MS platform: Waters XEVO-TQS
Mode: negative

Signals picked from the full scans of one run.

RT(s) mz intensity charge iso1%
256 156.847 4.1e7 - -
256 156.719 3.9e7 - -
256 157.231 3.6e7 - -
256 157.295 2.3e7 - -
256 450.494 1.9e7 - -
256 450.558 1.9e7 - -
256 450.750 1.8e7 - -
256 450.814 1.7e7 - -
256 450.622 1.7e7 - -
256 450.878 1.7e7 - -
256 450.686 1.6e7 - -
256 450.366 1.6e7 - -
256 450.302 1.6e7 - -
256 451.006 1.5e7 - -
256 450.430 1.5e7 - -
256 451.070 1.4e7 - -
256 450.942 1.1e7 - -
256 451.134 1.1e7 - -
256 450.237 1.1e7 - -
261 216.835 1.7e7 - -
261 216.963 1.6e7 - -
261 216.642 1.6e7 - -
261 217.155 1.5e7 - -
261 216.707 1.5e7 - -
261 216.899 1.5e7 - -
261 178.806 1.4e7 - -
261 217.219 1.2e7 - -
264 217.027 1.6e7 - -
264 216.771 1.5e7 - -
264 216.578 1.2e7 - -
271 217.091 1.6e7 - -
290 304.412 1.2e8 - -
290 305.372 7.8e7 - -
290 304.348 5.7e7 - -
290 223.237 4.2e7 - -
290 140.393 3.3e7 - -
290 222.596 3.3e7 - -
290 305.564 2.5e7 - -
290 306.076 2.1e7 - -
290 306.012 2.0e7 - -
290 306.204 1.9e7 - -
290 306.140 1.7e7 - -
290 141.930 1.5e7 - -
290 306.268 1.4e7 - -
290 58.506 1.4e7 - -
290 141.994 1.1e7 - -
290 141.674 1.0e7 - -
293 140.777 1.3e8 - -
293 140.713 1.3e8 - -
293 140.649 1.3e8 - -
293 141.225 1.3e8 - -
293 386.992 1.3e8 - -
293 387.056 1.3e8 - -
293 141.161 1.3e8 - -
293 387.120 1.3e8 - -
293 387.184 1.3e8 - -
293 141.097 1.3e8 - -
293 387.248 1.3e8 - -
293 141.033 1.3e8 - -
293 387.312 1.3e8 - -
293 140.969 1.3e8 - -
293 140.905 1.3e8 - -
293 140.841 1.3e8 - -
293 386.928 1.3e8 - -
293 551.056 1.3e8 - -
293 468.993 1.3e8 - -
293 550.992 1.3e8 - -
293 550.928 1.3e8 - -
293 550.864 1.3e8 - -
293 550.800 1.3e8 - -
293 469.057 1.3e8 - -
293 550.736 1.3e8 - -
293 550.672 1.3e8 - -
293 550.608 1.3e8 - -
293 550.544 1.3e8 - -
293 550.480 1.3e8 - -
293 550.416 1.3e8 - -
293 550.352 1.3e8 - -
293 469.121 1.3e8 - -
293 469.185 1.3e8 - -
293 469.249 1.3e8 - -
293 469.313 1.3e8 - -
293 551.120 1.3e8 - -
293 551.184 1.3e8 - -
293 632.924 1.3e8 - -
293 632.732 1.3e8 - -
293 632.604 1.3e8 - -
293 632.412 1.3e8 - -
293 632.348 1.3e8 - -
293 468.353 1.3e8 - -
293 468.417 1.3e8 - -
293 468.481 1.3e8 - -
293 468.545 1.3e8 - -
293 468.609 1.3e8 - -
293 468.673 1.3e8 - -
293 468.737 1.3e8 - -
293 468.801 1.3e8 - -
293 468.865 1.3e8 - -
293 551.248 1.3e8 - -
293 468.929 1.3e8 - -
293 632.540 1.3e8 - -
293 304.476 1.3e8 - -
293 304.540 1.3e8 - -
293 304.604 1.3e8 - -
293 304.668 1.3e8 - -
293 304.732 1.3e8 - -
293 304.796 1.3e8 - -
293 305.052 1.3e8 - -
293 305.116 1.3e8 - -
293 305.180 1.3e8 - -
293 304.988 1.3e8 - -
293 386.416 1.3e8 - -
293 386.480 1.3e8 - -
293 386.544 1.3e8 - -
293 386.608 1.3e8 - -
293 386.672 1.3e8 - -
293 386.736 1.3e8 - -
293 386.800 1.3e8 - -
293 386.864 1.3e8 - -
293 304.860 1.3e8 - -
293 304.924 1.3e8 - -
293 386.352 1.3e8 - -
293 305.244 1.3e8 - -
293 551.312 1.3e8 - -
293 140.585 1.3e8 - -
293 141.289 1.3e8 - -
293 632.284 1.3e8 - -
293 387.376 1.3e8 - -
293 469.377 1.2e8 - -
293 140.521 1.1e8 - -
293 305.308 1.1e8 - -
293 796.335 1.1e8 - -
293 468.289 1.1e8 - -
293 551.376 1.0e8 - -
293 387.440 9.1e7 - -
293 469.441 8.4e7 - -
293 140.457 8.3e7 - -
293 141.353 7.9e7 - -
293 551.504 7.2e7 - -
293 715.430 6.9e7 - -
293 387.504 6.5e7 - -
293 386.288 6.5e7 - -
293 469.505 6.4e7 - -
293 633.564 6.4e7 - -
293 551.632 5.7e7 - -
293 551.568 5.7e7 - -
293 222.980 5.3e7 - -
293 469.569 5.3e7 - -
293 387.632 5.2e7 - -
293 387.568 5.2e7 - -
293 634.012 5.2e7 - -
293 552.080 5.0e7 - -
293 469.633 5.0e7 - -
293 469.889 5.0e7 - -
293 387.952 4.9e7 - -
293 222.916 4.9e7 - -
293 387.824 4.8e7 - -
293 387.760 4.8e7 - -
293 387.696 4.7e7 - -
293 223.044 4.7e7 - -
293 305.436 4.7e7 - -
293 470.017 4.6e7 - -
293 387.888 4.6e7 - -
293 388.016 4.6e7 - -
293 797.359 4.6e7 - -
293 469.761 4.6e7 - -
293 222.788 4.5e7 - -
293 223.108 4.5e7 - -
293 469.697 4.4e7 - -
293 469.825 4.4e7 - -
293 388.080 4.4e7 - -
293 223.172 4.3e7 - -
293 468.225 4.3e7 - -
293 388.144 4.3e7 - -
293 222.852 4.2e7 - -
293 470.081 4.2e7 - -
293 470.145 4.0e7 - -
293 222.724 3.7e7 - -
293 222.660 3.5e7 - -
293 141.417 3.5e7 - -
293 388.208 3.5e7 - -
293 470.209 3.1e7 - -
293 388.272 3.1e7 - -
293 470.273 2.9e7 - -
293 223.301 2.8e7 - -
293 552.336 2.7e7 - -
293 305.500 2.7e7 - -
293 222.532 2.7e7 - -
293 470.337 2.6e7 - -
293 305.948 2.2e7 - -
293 305.884 2.0e7 - -
293 222.468 2.0e7 - -
293 305.628 2.0e7 - -
293 305.756 1.9e7 - -
293 634.524 1.9e7 - -
293 305.820 1.9e7 - -
293 305.692 1.8e7 - -
293 470.401 1.7e7 - -
293 223.365 1.7e7 - -
293 388.528 1.4e7 - -
293 142.058 1.3e7 - -
293 142.122 1.1e7 - -
293 141.866 1.1e7 - -
293 142.186 1.1e7 - -
295 821.041 1.2e7 - -
295 738.921 1.1e7 - -
295 738.537 1.0e7 - -
337 164.914 1.7e7 - -
337 165.042 1.7e7 - -
337 164.658 1.3e7 - -
340 164.978 1.6e7 - -
340 164.850 1.6e7 - -
340 164.786 1.3e7 - -
340 165.170 1.3e7 - -
340 164.593 1.2e7 - -
340 164.722 1.2e7 - -
343 165.106 1.6e7 - -
343 165.234 1.3e7 - -
343 165.298 1.1e7 - -
358 211.201 1.1e7 - -
416 214.018 4.9e7 - -
416 214.146 4.8e7 - -
416 213.954 4.6e7 - -
416 214.082 4.5e7 - -
416 213.890 4.3e7 - -
416 213.762 4.2e7 - -
416 213.826 4.1e7 - -
416 214.210 3.9e7 - -
416 213.698 3.6e7 - -
416 213.634 3.2e7 - -
416 214.274 3.1e7 - -
416 214.338 2.5e7 - -
416 213.570 2.1e7 - -
419 214.402 1.7e7 - -
427 116.897 2.2e7 - -
427 116.961 2.2e7 - -
427 117.025 2.2e7 - -
427 116.833 2.1e7 - -
427 116.769 2.1e7 - -
427 117.217 1.9e7 - -
427 117.089 1.9e7 - -
427 116.704 1.9e7 - -
427 117.153 1.7e7 - -
427 116.640 1.7e7 - -
427 117.281 1.4e7 - -
440 116.897 2.5e7 - -
440 117.025 2.4e7 - -
440 117.089 2.4e7 - -
440 116.961 2.4e7 - -
440 117.153 2.0e7 - -
440 117.281 1.9e7 - -
440 116.769 1.8e7 - -
440 117.217 1.8e7 - -
440 116.640 1.8e7 - -
440 116.833 1.6e7 - -
440 116.704 1.6e7 - -
440 116.576 1.3e7 - -
448 114.912 1.4e7 - -
456 132.966 1.3e8 - -
456 133.094 1.3e8 - -
456 132.902 1.3e8 - -
456 132.838 1.2e8 - -
456 133.158 1.2e8 - -
456 133.030 1.2e8 - -
456 133.223 1.1e8 - -
456 132.774 1.1e8 - -
456 132.710 1.1e8 - -
456 133.287 8.5e7 - -
456 132.646 8.5e7 - -
456 132.582 7.5e7 - -
456 132.518 5.2e7 - -
456 133.351 5.1e7 - -
456 132.454 3.6e7 - -
456 275.028 2.5e7 - -
456 274.964 2.3e7 - -
456 274.836 2.1e7 - -
456 275.092 2.0e7 - -
456 274.644 2.0e7 - -
456 275.220 1.9e7 - -
456 275.156 1.9e7 - -
456 274.708 1.8e7 - -
456 274.900 1.7e7 - -
456 274.772 1.7e7 - -
456 274.580 1.7e7 - -
456 133.415 1.6e7 - -
456 114.976 1.6e7 - -
456 115.104 1.5e7 - -
456 115.168 1.5e7 - -
456 114.656 1.4e7 - -
456 115.040 1.4e7 - -
456 114.848 1.4e7 - -
456 274.516 1.3e7 - -
456 114.720 1.2e7 - -
456 115.232 1.2e7 - -
456 114.784 1.0e7 - -
459 132.390 1.2e7 - -
477 96.921 5.5e7 - -
477 96.857 5.5e7 - -
477 96.985 5.4e7 - -
477 97.113 5.1e7 - -
477 96.729 4.9e7 - -
477 96.793 4.9e7 - -
477 96.601 4.6e7 - -
477 96.665 4.2e7 - -
477 96.537 3.6e7 - -
477 97.241 3.0e7 - -
477 96.409 2.0e7 - -
477 97.305 1.5e7 - -
477 174.837 1.3e7 - -
477 174.773 1.2e7 - -
477 175.029 1.2e7 - -
477 174.709 1.1e7 - -
477 174.645 1.1e7 - -
477 175.093 1.1e7 - -
477 174.965 1.0e7 - -
490 78.930 3.7e7 - -
490 78.674 3.6e7 - -
490 78.866 3.5e7 - -
490 78.994 3.3e7 - -
490 78.738 3.3e7 - -
490 78.802 3.2e7 - -
490 79.058 3.2e7 - -
490 78.610 3.1e7 - -
490 79.186 3.0e7 - -
490 79.122 2.8e7 - -
490 97.049 2.5e7 - -
490 96.985 2.3e7 - -
490 96.793 2.2e7 - -
490 96.857 2.2e7 - -
490 97.113 2.0e7 - -
490 96.665 1.9e7 - -
490 97.177 1.9e7 - -
490 96.601 1.9e7 - -
490 78.418 1.7e7 - -
490 96.729 1.6e7 - -
490 97.241 1.3e7 - -
501 196.860 2.1e7 - -
501 197.052 1.7e7 - -
501 196.732 1.7e7 - -
501 196.796 1.6e7 - -
501 196.924 1.5e7 - -
501 196.604 1.5e7 - -
501 196.668 1.4e7 - -
501 197.180 1.3e7 - -
501 196.540 1.3e7 - -
501 196.476 1.2e7 - -
503 196.988 1.8e7 - -
503 197.116 1.1e7 - -
503 189.818 1.1e7 - -
506 190.714 1.2e7 - -
506 191.098 1.1e7 - -
506 190.074 1.1e7 - -
506 189.946 1.0e7 - -
506 189.882 1.0e7 - -
509 190.010 1.2e7 - -
509 191.162 1.1e7 - -
511 190.906 1.4e7 - -
511 190.842 1.4e7 - -
511 191.034 1.3e7 - -
511 190.970 1.3e7 - -
511 190.778 1.2e7 - -
511 190.202 1.2e7 - -
511 191.226 1.1e7 - -
517 264.849 1.3e7 - -
517 264.913 1.2e7 - -
517 264.977 1.1e7 - -
517 264.721 1.1e7 - -
638 449.789 1.0e7 - -
656 450.302 1.4e7 - -
667 449.917 1.1e7 - -
690 95.064 1.2e7 - -
709 95.000 1.2e7 - -
709 94.744 1.2e7 - -
709 94.872 1.1e7 - -
717 94.680 1.3e7 - -
719 94.808 1.2e7 - -
730 94.936 1.1e7 - -
738 95.192 1.1e7 - -
754 95.128 1.2e7 - -
756 172.852 1.1e7 - -
